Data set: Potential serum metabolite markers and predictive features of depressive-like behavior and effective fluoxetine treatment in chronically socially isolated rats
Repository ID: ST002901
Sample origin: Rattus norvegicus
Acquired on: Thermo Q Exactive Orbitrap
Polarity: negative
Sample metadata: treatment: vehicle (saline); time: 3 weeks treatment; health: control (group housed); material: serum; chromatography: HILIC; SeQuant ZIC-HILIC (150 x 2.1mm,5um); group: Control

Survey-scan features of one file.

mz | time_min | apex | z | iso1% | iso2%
500.3217 | 9.94 | 1.2e5 | - | - | -
500.9883 | 9.94 | 1.2e5 | - | - | -
497.6592 | 9.94 | 9.8e4 | - | - | -
544.4913 | 9.94 | 9.4e4 | - | - | -
545.4889 | 9.94 | 8.9e4 | - | - | -
782.3412 | 9.94 | 8.9e4 | - | - | -
697.3286 | 9.94 | 8.8e4 | - | - | -
692.6701 | 9.94 | 8.8e4 | - | - | -
385.4818 | 9.94 | 8.0e4 | - | - | -
445.0172 | 9.94 | 7.5e4 | - | - | -
677.0008 | 9.94 | 7.4e4 | - | - | -
221.8427 | 9.94 | 7.4e4 | - | - | -
728.0055 | 9.94 | 7.3e4 | - | - | -
553.3237 | 9.94 | 7.0e4 | - | - | -
841.0017 | 9.94 | 6.2e4 | - | - | -
620.0027 | 9.94 | 6.0e4 | - | - | -
406.9903 | 9.94 | 5.8e4 | - | - | -
678.9971 | 9.94 | 5.8e4 | - | - | -
783.6716 | 9.94 | 5.7e4 | - | - | -
521.9838 | 9.94 | 5.0e4 | - | - | -
759.4999 | 9.94 | 5.0e4 | - | - | -
635.5219 | 9.94 | 3.6e4 | - | - | -
92.9288 | 9.99 | 4.7e5 | - | - | -
82.9545 | 9.99 | 4.1e5 | - | - | -
135.8959 | 9.99 | 4.1e5 | - | - | -
128.0366 | 9.99 | 3.7e5 | - | - | -
245.0436 | 9.99 | 2.0e5 | - | - | -
125.0024 | 9.99 | 1.2e5 | - | - | -
172.8432 | 9.99 | 1.2e5 | - | - | -
128.9342 | 10.04 | 4.6e5 | - | - | -
293.1143 | 10.04 | 4.3e5 | - | - | -
102.0571 | 10.04 | 4.1e5 | - | - | -
84.9517 | 10.04 | 1.5e5 | - | - | -
145.0517 | 10.04 | 9.1e4 | - | - | -
144.0676 | 10.04 | 7.9e4 | - | - | -
73.0296 | 10.10 | 3.2e5 | - | - | -
115.0413 | 10.10 | 2.4e5 | - | - | -
122.0260 | 10.10 | 1.3e5 | - | - | -
130.9312 | 10.10 | 9.1e4 | - | - | -
163.0259 | 10.10 | 8.1e4 | - | - | -
89.0338 | 10.10 | 7.8e4 | - | - | -
142.0520 | 10.10 | 5.2e4 | - | - | -
83.0142 | 10.15 | 5.3e5 | - | - | -
129.0570 | 10.15 | 4.2e5 | - | - | -
99.0097 | 10.15 | 2.8e5 | - | - | -
117.0570 | 10.15 | 1.7e5 | - | - | -
99.0461 | 10.15 | 1.7e5 | - | - | -
219.0150 | 10.15 | 1.2e5 | - | - | -
92.9755 | 10.15 | 6.8e4 | - | - | -
223.0463 | 10.20 | 5.3e5 | - | - | -
239.0773 | 10.20 | 3.6e5 | - | - | -
129.0206 | 10.20 | 1.6e5 | - | - | -
72.9932 | 10.20 | 1.6e5 | - | - | -
259.1297 | 10.20 | 1.3e5 | - | - | -
293.0489 | 10.20 | 1.2e5 | - | - | -
159.0307 | 10.20 | 7.6e4 | - | - | -
209.0671 | 10.20 | 7.3e4 | - | - | -
303.9207 | 10.20 | 5.7e4 | - | - | -
149.9955 | 10.26 | 5.2e5 | - | - | -
175.0256 | 10.26 | 5.2e5 | - | - | -
277.0508 | 10.26 | 5.2e5 | - | - | -
105.0205 | 10.26 | 4.9e5 | - | - | -
117.0207 | 10.26 | 4.6e5 | - | - | -
315.0932 | 10.26 | 4.5e5 | - | - | -
187.9425 | 10.26 | 2.5e5 | - | - | -
102.9579 | 10.26 | 2.3e5 | - | - | -
540.3300 | 10.26 | 1.4e5 | - | - | -
115.0049 | 10.26 | 1.3e5 | - | - | -
145.0152 | 10.26 | 9.1e4 | - | - | -
253.0565 | 10.26 | 6.6e4 | - | - | -
341.8947 | 10.26 | 5.7e4 | - | - | -
259.0129 | 10.26 | 5.4e4 | - | - | -
340.9601 | 10.26 | 4.6e4 | - | - | -
205.0360 | 10.26 | 4.5e4 | - | - | -
162.8950 | 10.26 | 4.4e4 | - | - | -
118.0523 | 10.26 | 3.0e4 | - | - | -
159.8703 | 10.26 | 2.8e4 | - | - | -
155.8752 | 10.31 | 2.0e5 | - | - | -
271.0669 | 10.31 | 8.2e4 | - | - | -
124.0086 | 10.31 | 5.0e4 | - | - | -
243.1350 | 10.31 | 4.5e4 | - | - | -
116.0366 | 10.31 | 3.4e4 | - | - | -
129.9374 | 10.31 | 2.4e4 | - | - | -
223.9005 | 10.31 | 2.0e4 | - | - | -
146.0470 | 10.31 | 1.8e4 | - | - | -
164.8369 | 10.37 | 5.4e5 | - | - | -
129.0570 | 10.37 | 3.3e5 | - | - | -
89.0219 | 10.37 | 3.0e5 | - | - | -
114.0571 | 10.37 | 1.5e5 | - | - | -
140.9872 | 10.37 | 1.0e5 | - | - | -
157.8731 | 10.37 | 9.8e4 | - | - | -
166.8341 | 10.37 | 6.3e4 | - | - | -
89.0337 | 10.37 | 5.3e4 | - | - | -
156.0676 | 10.37 | 5.0e4 | - | - | -
323.0788 | 10.37 | 2.9e4 | - | - | -
163.9092 | 10.37 | 2.5e4 | - | - | -
94.0054 | 10.37 | 1.9e4 | - | - | -
84.9911 | 10.37 | 1.9e4 | - | - | -
259.8160 | 10.42 | 2.7e5 | - | - | -
201.8027 | 10.42 | 2.0e5 | - | - | -
187.8617 | 10.42 | 1.7e5 | - | - | -
130.0521 | 10.42 | 1.0e5 | - | - | -
66.0097 | 10.42 | 9.9e4 | - | - | -
347.0751 | 10.42 | 9.8e4 | - | - | -
189.8588 | 10.42 | 9.7e4 | - | - | -
89.0475 | 10.42 | 9.1e4 | - | - | -
83.0254 | 10.42 | 7.1e4 | - | - | -
119.9482 | 10.42 | 5.5e4 | - | - | -
125.8744 | 10.42 | 5.4e4 | - | - | -
135.9720 | 10.42 | 3.5e4 | - | - | -
108.9032 | 10.42 | 3.0e4 | - | - | -
114.0209 | 10.42 | 2.9e4 | - | - | -
566.3462 | 10.42 | 2.6e4 | - | - | -
203.9372 | 10.42 | 2.6e4 | - | - | -
134.0007 | 10.42 | 2.0e4 | - | - | -
298.9310 | 10.42 | 1.9e4 | - | - | -
146.9244 | 10.42 | 1.6e4 | - | - | -
100.9470 | 10.47 | 3.0e5 | - | - | -
116.0730 | 10.47 | 1.3e5 | - | - | -
220.0079 | 10.47 | 1.0e5 | - | - | -
229.9525 | 10.47 | 8.0e4 | - | - | -
192.9891 | 10.47 | 7.3e4 | - | - | -
168.8372 | 10.47 | 6.0e4 | - | - | -
233.9360 | 10.47 | 3.5e4 | - | - | -
245.9471 | 10.47 | 3.3e4 | - | - | -
146.9842 | 10.47 | 3.2e4 | - | - | -
148.9922 | 10.47 | 1.6e4 | - | - | -
99.9267 | 10.53 | 3.7e5 | - | - | -
132.0677 | 10.53 | 3.4e5 | - | - | -
86.0001 | 10.53 | 2.5e5 | - | - | -
173.9633 | 10.53 | 1.3e5 | - | - | -
157.0126 | 10.53 | 9.7e4 | - | - | -
278.1242 | 10.53 | 8.9e4 | - | - | -
117.9300 | 10.53 | 7.9e4 | - | - | -
221.0126 | 10.53 | 5.2e4 | - | - | -
111.0213 | 10.53 | 4.6e4 | - | - | -
96.9610 | 10.53 | 4.2e4 | - | - | -
183.0054 | 10.53 | 2.3e4 | - | - | -
103.0411 | 10.58 | 4.9e5 | - | - | -
263.0174 | 10.58 | 3.8e4 | - | - | -
127.0162 | 10.58 | 3.5e4 | - | - | -
126.0321 | 10.58 | 1.6e4 | - | - | -
81.0462 | 10.64 | 1.6e5 | - | - | -
125.0369 | 10.64 | 1.3e5 | - | - | -
120.9290 | 10.69 | 1.4e5 | - | - | -
218.9915 | 10.69 | 1.1e5 | - | - | -
245.1143 | 10.69 | 8.8e4 | - | - | -
309.0228 | 10.69 | 5.3e4 | - | - | -
145.9507 | 10.69 | 4.8e4 | - | - | -
89.0151 | 10.69 | 4.5e4 | - | - | -
170.9710 | 10.69 | 4.4e4 | - | - | -
450.8289 | 10.69 | 4.4e4 | - | - | -
161.0229 | 10.69 | 2.6e4 | - | - | -
118.9320 | 10.75 | 5.2e5 | - | - | -
636.7244 | 10.75 | 4.9e5 | - | - | -
457.9874 | 10.75 | 4.8e5 | - | - | -
468.8005 | 10.75 | 4.6e5 | - | - | -
759.6701 | 10.75 | 4.2e5 | - | - | -
720.6860 | 10.75 | 4.2e5 | - | - | -
804.6482 | 10.75 | 4.0e5 | - | - | -
290.0647 | 10.75 | 3.5e5 | - | - | -
384.8390 | 10.75 | 3.4e5 | - | - | -
374.0261 | 10.75 | 2.2e5 | - | - | -
300.8779 | 10.75 | 2.1e5 | - | - | -
364.8693 | 10.75 | 1.8e5 | - | - | -
340.9084 | 10.75 | 1.7e5 | - | - | -
424.8697 | 10.75 | 1.5e5 | - | - | -
370.8148 | 10.75 | 1.4e5 | - | - | -
286.8533 | 10.75 | 1.4e5 | - | - | -
532.7919 | 10.75 | 1.3e5 | - | - | -
508.8310 | 10.75 | 1.2e5 | - | - | -
454.7761 | 10.75 | 1.2e5 | - | - | -
372.8121 | 10.75 | 1.1e5 | - | - | -
280.9082 | 10.75 | 1.1e5 | - | - | -
538.7368 | 10.75 | 1.0e5 | - | - | -
142.9763 | 10.75 | 9.4e4 | - | - | -
256.9473 | 10.75 | 9.2e4 | - | - | -
456.7734 | 10.75 | 9.2e4 | - | - | -
592.7931 | 10.75 | 7.2e4 | - | - | -
288.8506 | 10.75 | 7.2e4 | - | - | -
616.7540 | 10.75 | 6.6e4 | - | - | -
540.7345 | 10.75 | 6.3e4 | - | - | -
132.9631 | 10.75 | 5.3e4 | - | - | -
470.8752 | 10.75 | 4.6e4 | - | - | -
706.6614 | 10.75 | 3.6e4 | - | - | -
534.7905 | 10.75 | 3.6e4 | - | - | -
202.8929 | 10.75 | 3.5e4 | - | - | -
366.8674 | 10.75 | 3.1e4 | - | - | -
84.9696 | 10.75 | 2.9e4 | - | - | -
426.8676 | 10.75 | 2.9e4 | - | - | -
282.9062 | 10.75 | 2.5e4 | - | - | -
386.9137 | 10.75 | 2.4e4 | - | - | -
149.0253 | 10.75 | 2.3e4 | - | - | -
146.0833 | 10.81 | 2.8e5 | - | - | -
448.8308 | 10.81 | 1.2e5 | - | - | -
128.9987 | 10.81 | 8.3e4 | - | - | -
196.9474 | 10.81 | 6.3e4 | - | - | -
128.9450 | 10.81 | 6.2e4 | - | - | -
112.9901 | 10.81 | 2.8e4 | - | - | -
89.0346 | 10.86 | 4.7e4 | - | - | -
